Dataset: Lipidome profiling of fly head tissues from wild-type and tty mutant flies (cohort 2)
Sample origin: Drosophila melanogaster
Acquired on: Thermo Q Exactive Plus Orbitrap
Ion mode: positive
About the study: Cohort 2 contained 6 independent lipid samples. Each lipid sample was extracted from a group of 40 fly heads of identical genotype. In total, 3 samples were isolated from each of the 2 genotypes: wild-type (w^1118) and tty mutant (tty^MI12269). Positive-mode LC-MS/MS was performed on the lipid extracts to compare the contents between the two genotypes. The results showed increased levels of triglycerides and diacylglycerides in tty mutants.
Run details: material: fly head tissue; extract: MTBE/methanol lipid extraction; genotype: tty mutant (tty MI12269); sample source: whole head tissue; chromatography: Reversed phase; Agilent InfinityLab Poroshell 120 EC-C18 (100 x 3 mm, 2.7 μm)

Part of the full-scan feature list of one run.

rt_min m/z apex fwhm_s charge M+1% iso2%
12.33 416.373 1.1e6 15 - - -
12.33 343.260 1.0e6 10 - - -
12.33 338.305 9.8e5 9 - - -
12.33 321.278 9.0e5 10 1 28 -
12.33 743.483 4.5e5 12 1 39 -
12.33 409.328 2.2e5 15 - - -
12.33 634.444 2.0e5 15 - - -
12.33 530.441 1.9e5 15 1 33 -
12.33 588.554 1.8e5 12 - - -
12.33 923.645 1.5e5 11 - - -
12.34 444.404 3.9e5 13 - - -
12.34 739.531 2.4e5 12 - - -
12.34 756.478 2.1e5 16 - - -
12.34 355.258 1.6e5 11 - - -
12.34 830.481 1.9e5 12 - - -
12.35 344.264 2.6e5 10 - - -
12.35 556.530 2.1e5 14 1 37 -
12.35 339.308 2.1e5 10 - - -
12.35 715.387 1.5e5 13 1 49 -
12.36 835.532 1.1e6 12 1 50 -
12.36 442.300 8.0e5 22 - - -
12.36 487.455 3.1e5 12 - - -
12.36 880.500 3.0e5 10 - - -
12.37 704.898 2.1e5 13 - - -
12.38 524.407 2.2e5 13 1 34 -
12.39 486.451 9.7e5 13 - - -
12.39 879.496 5.6e5 11 - - -
12.39 797.939 4.2e5 12 2 91 -
12.39 724.488 4.1e5 13 1 46 -
12.39 406.279 4.1e5 77 - - -
12.39 671.473 1.9e5 11 1 40 -
12.39 808.930 1.7e5 10 2 86 -
12.40 420.318 1.3e6 23 - - -
12.40 702.506 9.3e5 16 1 38 11
12.40 510.488 8.5e5 12 1 33 -
12.40 464.373 6.9e5 19 - - -
12.40 449.330 6.5e5 76 - - -
12.40 649.491 5.9e5 12 1 40 -
12.40 654.466 4.7e5 12 - - -
12.40 587.550 3.8e5 15 - - -
12.40 854.565 3.8e5 11 - - -
12.40 492.404 3.6e5 19 - - -
12.40 704.397 3.1e5 11 1 30 -
12.40 328.321 3.0e5 11 - - -
12.40 633.487 2.7e5 10 - - -
12.40 527.334 2.2e5 11 1 31 -
12.40 379.318 2.0e5 12 - - -
12.40 435.323 1.7e5 10 1 35 -
12.40 837.538 1.5e5 11 - - -
12.40 715.889 1.5e5 8 - - -
12.40 381.333 3.9e5 11 - - -
12.40 350.302 1.4e5 10 - - -
12.42 653.462 1.2e6 12 - - -
12.42 507.423 9.5e5 18 - - -
12.42 377.339 4.0e5 13 - - -
12.42 507.365 2.2e5 9 - - -
12.42 465.376 2.2e5 17 - - -
12.42 457.271 1.7e5 19 - - -
12.42 675.444 1.6e5 11 - - -
12.43 718.582 2.4e5 12 - - -
12.45 642.892 8.5e5 11 2 68 -
12.46 575.550 4.5e5 10 1 38 -
12.46 653.884 2.6e5 10 2 60 -
12.46 502.410 2.4e5 12 1 31 -
12.46 791.480 2.4e5 10 - - -
12.46 538.483 1.9e5 13 - - -
12.46 554.514 1.9e5 12 - - -
12.46 859.519 1.7e5 12 - - -
12.46 692.506 1.6e5 9 1 46 -
12.46 508.427 1.6e5 18 - - -
12.46 772.511 1.5e5 17 - - -
12.47 520.436 1.1e6 20 1 33 -
12.47 769.498 9.5e5 11 - - -
12.47 905.512 8.2e5 12 1 50 -
12.47 747.516 3.5e5 11 1 52 -
12.47 365.339 2.2e5 11 1 32 -
12.47 664.874 1.3e5 9 - - -
12.48 766.550 1.8e5 11 - - -
12.49 737.438 1.5e5 6 - - -
12.50 736.435 3.3e5 10 2 81 -
12.51 626.215 2.0e5 13 - - -
12.52 770.502 4.5e5 11 - - -
12.52 660.459 2.4e5 16 1 45 -
12.52 726.491 1.6e5 10 1 42 -
12.53 765.546 7.1e5 13 - - -
12.53 670.524 3.9e5 11 1 46 -
12.53 759.587 3.0e5 12 - - -
12.53 696.399 2.6e5 13 2 77 -
12.53 463.346 2.0e5 82 - - -
12.53 570.547 2.3e5 12 - - -
12.53 707.390 1.4e5 8 - - -
12.54 504.374 3.9e5 13 1 20 -
12.55 498.415 6.3e5 15 - - -
12.55 881.583 1.4e5 12 - - -
12.56 661.527 2.0e5 17 - - -
12.56 690.506 1.9e5 20 1 42 -
12.56 519.344 1.8e5 11 1 31 -
12.57 692.548 2.5e5 10 1 46 -
12.57 507.344 1.4e5 10 - - -
12.58 503.370 1.2e6 13 - - -
